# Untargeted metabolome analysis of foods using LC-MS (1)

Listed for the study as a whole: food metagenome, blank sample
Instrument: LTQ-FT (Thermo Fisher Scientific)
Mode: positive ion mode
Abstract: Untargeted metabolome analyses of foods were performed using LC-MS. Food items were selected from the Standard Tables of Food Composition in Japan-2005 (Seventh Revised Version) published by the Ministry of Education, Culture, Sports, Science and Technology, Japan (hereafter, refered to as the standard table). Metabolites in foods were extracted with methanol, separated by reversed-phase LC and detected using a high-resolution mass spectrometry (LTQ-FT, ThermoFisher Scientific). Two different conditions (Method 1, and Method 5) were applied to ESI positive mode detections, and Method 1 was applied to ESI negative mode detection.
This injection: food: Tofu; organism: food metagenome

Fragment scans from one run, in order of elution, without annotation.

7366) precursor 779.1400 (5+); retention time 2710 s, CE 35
742.000   19
747.707   12
758.873   10
759.698   17
760.770   14
762.976   17
764.348   29
766.435   27
842.919   15
846.497   11
864.040   25
870.743   26
871.384   57
889.019   10
897.952   12
898.782   10
900.209   13
905.334   77
906.287   21
916.748   14
927.209   27
931.071   46
936.978   85
941.217   11
944.935   9
948.938   100
950.252   10
954.760   12
955.974   34
1112.116   9
1123.257   11
1127.727   11
1128.470   18
1934.115   15
1965.132   12
1986.076   16

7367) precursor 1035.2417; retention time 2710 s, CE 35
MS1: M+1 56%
466.275   10
504.997   66
585.311   9
595.307   12
638.852   22
685.724   52
792.596   13
862.419   50
899.914   100
911.545   22
925.892   30
949.575   41
953.735   77
979.064   25
989.093   25
990.620   49
1003.306   17
1007.194   75
1018.968   23
1020.517   22

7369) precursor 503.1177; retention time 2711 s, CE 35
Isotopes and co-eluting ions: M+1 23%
255.065   100

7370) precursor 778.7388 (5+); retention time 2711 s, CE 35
745.267   16
746.492   10
749.889   14
758.976   12
759.994   13
760.697   18
764.008   13
764.904   18
766.461   36
767.733   11
769.962   10
842.821   11
864.110   29
871.115   69
888.796   12
897.938   10
900.965   10
905.342   85
906.460   38
920.711   11
921.827   11
926.585   12
927.274   17
931.414   56
936.889   78
941.381   18
944.279   12
948.904   100
954.894   18
955.919   32
1104.214   10
1127.824   28
1128.529   12
1917.582   11
1933.459   27
1975.098   29

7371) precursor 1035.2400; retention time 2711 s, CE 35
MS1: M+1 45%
355.090   6
400.721   8
456.455   16
597.209   19
627.278   20
682.539   7
799.063   13
818.273   42
823.636   13
877.318   63
905.551   67
908.837   13
921.145   18
936.188   12
976.290   100
977.927   52
992.149   12
1008.934   11

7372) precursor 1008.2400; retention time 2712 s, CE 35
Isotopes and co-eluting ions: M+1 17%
411.125   6
567.307   13
585.619   11
587.430   4
595.311   12
629.303   12
640.834   15
665.007   15
706.129   19
717.191   10
776.807   9
778.874   8
804.012   23
838.933   7
840.585   14
950.802   8
952.362   25
969.527   4
974.114   100
976.676   16
980.793   22
989.850   6
992.608   52
998.638   36

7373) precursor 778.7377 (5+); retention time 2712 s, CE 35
741.837   11
759.356   23
760.639   20
762.574   11
764.601   22
766.395   51
846.121   12
864.101   22
866.516   10
870.981   28
871.873   15
897.610   10
898.325   16
899.583   10
904.240   10
905.332   61
906.396   26
919.530   11
922.416   13
926.571   15
927.642   12
931.214   61
932.801   17
936.858   100
940.779   11
944.714   14
948.843   62
954.732   10
955.759   39
1876.907   15
1930.472   15
1945.758   9
1980.267   19
1986.858   12
1993.696   18
1994.749   36

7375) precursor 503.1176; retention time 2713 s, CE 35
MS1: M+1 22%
255.063   100

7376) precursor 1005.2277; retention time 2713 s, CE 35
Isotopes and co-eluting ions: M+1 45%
432.128   21
671.142   21
694.866   100
755.940   20
757.067   73
801.045   33
889.725   8
911.684   17
919.005   8
951.448   73
981.576   22
987.099   11
995.790   46

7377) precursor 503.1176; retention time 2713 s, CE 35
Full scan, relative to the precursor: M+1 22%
255.095   87
256.088   100
257.074   47

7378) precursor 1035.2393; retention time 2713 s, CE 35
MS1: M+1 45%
551.717   18
708.482   30
784.040   19
871.072   21
906.375   16
940.161   29
1004.448   29
1020.070   100

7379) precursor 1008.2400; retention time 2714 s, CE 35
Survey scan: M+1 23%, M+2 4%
407.411   4
487.594   8
505.170   21
625.753   14
651.239   15
667.721   15
760.675   32
849.220   8
861.569   14
876.885   8
882.110   17
964.512   7
992.289   100

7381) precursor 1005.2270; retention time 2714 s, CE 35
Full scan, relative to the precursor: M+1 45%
526.330   9
646.354   18
649.380   14
694.946   37
756.310   8
874.496   50
876.045   17
918.756   54
937.608   5
968.566   100
984.261   87
987.105   11

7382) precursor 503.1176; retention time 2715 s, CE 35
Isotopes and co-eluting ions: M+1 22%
255.147   91
256.116   100
257.100   37

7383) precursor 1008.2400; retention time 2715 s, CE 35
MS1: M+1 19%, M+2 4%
295.984   15
452.508   8
455.328   53
471.099   14
733.249   100
761.224   47
799.280   16
813.329   8
846.956   7
856.174   28
872.680   47
941.660   39
948.350   7
987.838   83

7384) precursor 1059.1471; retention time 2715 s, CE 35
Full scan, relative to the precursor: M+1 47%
327.047   4
453.026   3
471.223   39
513.108   20
530.971   3
556.554   3
557.181   9
573.156   7
599.101   4
614.958   6
616.934   3
633.037   6
675.169   84
717.010   11
718.620   8
724.683   3
766.965   5
811.052   30
812.130   8
886.952   3
929.050   8
955.021   3
971.099   6
973.150   100
1014.587   9
1015.188   81
1041.085   24

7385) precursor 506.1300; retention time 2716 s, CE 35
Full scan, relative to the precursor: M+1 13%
255.094   63
256.109   100
257.117   72
258.063   43

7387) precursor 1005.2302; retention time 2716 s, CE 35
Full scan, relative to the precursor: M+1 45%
409.093   66
511.317   61
650.469   35
739.045   17
757.078   100
793.073   79
801.569   16
809.614   53
910.457   16
918.997   37
950.905   82
961.019   35
986.477   30

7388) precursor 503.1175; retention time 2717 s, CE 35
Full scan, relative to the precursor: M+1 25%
255.126   100
256.078   43

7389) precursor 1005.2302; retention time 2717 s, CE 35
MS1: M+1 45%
694.518   26
756.961   100
757.908   45
917.340   11
920.273   64
943.508   15
944.332   11
961.004   54
974.505   73
991.503   28
993.523   14

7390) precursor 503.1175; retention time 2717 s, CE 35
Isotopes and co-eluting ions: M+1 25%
255.089   100
256.079   97
257.051   82

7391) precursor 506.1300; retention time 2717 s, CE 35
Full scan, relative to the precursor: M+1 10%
255.097   64
256.059   100
257.058   69
258.070   50

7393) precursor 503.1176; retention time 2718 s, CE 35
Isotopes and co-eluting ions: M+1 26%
255.085   100
256.079   23

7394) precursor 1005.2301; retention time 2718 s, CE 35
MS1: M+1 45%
404.996   9
496.366   17
508.348   26
509.738   17
519.517   9
660.099   10
694.447   16
695.221   7
739.950   6
755.003   13
757.110   45
757.881   10
758.501   10
781.423   12
833.354   12
846.602   19
876.447   33
919.595   13
920.309   6
927.655   15
955.571   11
959.490   100
968.869   36
970.868   45
971.988   22
973.700   87
979.508   41
981.084   95
982.488   10
985.556   6
986.581   23
987.595   16
991.430   11
992.675   13
993.633   5
994.400   48

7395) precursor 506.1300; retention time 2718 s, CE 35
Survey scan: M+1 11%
255.073   65
256.130   100
257.141   68
258.151   36

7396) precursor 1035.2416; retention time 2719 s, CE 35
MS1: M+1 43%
355.254   24
602.369   19
653.561   73
667.356   29
667.977   19
725.712   20
784.266   41
788.256   48
800.658   69
803.302   61
831.482   100
840.555   10
888.879   89
892.738   9
916.890   51
925.666   64
930.654   69
994.222   11
1024.739   44

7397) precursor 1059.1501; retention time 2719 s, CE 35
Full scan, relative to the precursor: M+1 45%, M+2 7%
369.025   4
471.106   33
513.007   20
557.001   6
573.020   4
615.070   5
633.262   9
675.181   78
701.305   7
717.124   16
718.135   3
719.265   3
767.015   4
769.275   4
811.138   16
812.146   5
886.907   5
929.108   7
970.879   7
973.213   100
1015.120   84
1041.131   28

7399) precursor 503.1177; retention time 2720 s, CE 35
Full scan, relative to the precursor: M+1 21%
255.082   100
256.087   56

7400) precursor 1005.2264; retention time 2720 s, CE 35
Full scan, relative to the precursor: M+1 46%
497.476   44
514.822   52
596.406   50
634.123   81
656.764   25
666.253   50
740.125   53
895.966   16
919.033   100
925.646   29
951.641   96
959.928   97
984.527   59
991.173   16

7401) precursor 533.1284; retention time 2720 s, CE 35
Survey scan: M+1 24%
285.098   100
